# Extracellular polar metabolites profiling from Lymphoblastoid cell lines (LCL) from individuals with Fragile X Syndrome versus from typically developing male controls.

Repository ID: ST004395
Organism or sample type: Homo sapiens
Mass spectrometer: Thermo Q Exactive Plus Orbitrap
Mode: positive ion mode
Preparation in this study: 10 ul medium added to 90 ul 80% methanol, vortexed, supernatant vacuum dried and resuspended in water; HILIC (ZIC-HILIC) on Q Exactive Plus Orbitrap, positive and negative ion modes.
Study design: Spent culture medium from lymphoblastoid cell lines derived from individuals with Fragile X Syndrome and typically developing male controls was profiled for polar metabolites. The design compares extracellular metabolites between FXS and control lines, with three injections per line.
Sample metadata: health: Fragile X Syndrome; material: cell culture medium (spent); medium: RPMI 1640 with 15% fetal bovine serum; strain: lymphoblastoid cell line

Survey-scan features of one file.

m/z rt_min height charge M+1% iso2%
159.076 7.68 4.6e4 - - -
188.092 7.68 4.5e4 - - -
282.064 7.68 4.4e4 - - -
137.046 7.68 3.6e4 - - -
178.071 7.68 3.5e4 - - -
142.948 7.68 3.4e4 - - -
80.948 7.70 2.0e5 - - -
267.173 7.70 1.7e5 - - -
142.074 7.70 1.1e5 - - -
127.100 7.70 9.5e4 - - -
309.041 7.70 9.5e4 - - -
415.196 7.70 8.0e4 - - -
130.097 7.70 8.0e4 - - -
314.084 7.70 7.1e4 - - -
113.103 7.70 5.8e4 - - -
519.370 7.70 5.5e4 - - -
167.118 7.70 5.1e4 - - -
96.922 7.70 4.8e4 - - -
218.978 7.70 4.3e4 - - -
185.184 7.70 4.1e4 - - -
222.097 7.70 3.9e4 - - -
284.196 7.73 2.0e5 - - -
414.177 7.73 1.1e5 - - -
74.099 7.73 7.8e4 - - -
698.326 7.73 7.8e4 - - -
244.118 7.73 6.6e4 - - -
113.111 7.73 4.9e4 - - -
128.082 7.75 1.8e5 - - -
164.128 7.75 6.3e4 - - -
339.264 7.75 5.9e4 - - -
124.041 7.75 4.1e4 - - -
109.101 7.75 3.6e4 - - -
355.170 7.78 7.7e4 - - -
428.274 7.78 7.4e4 - - -
125.038 7.78 6.6e4 - - -
288.118 7.78 6.2e4 - - -
417.376 7.78 4.5e4 - - -
213.159 7.78 4.3e4 - - -
233.063 7.80 3.9e5 - - -
393.117 7.80 3.6e5 - - -
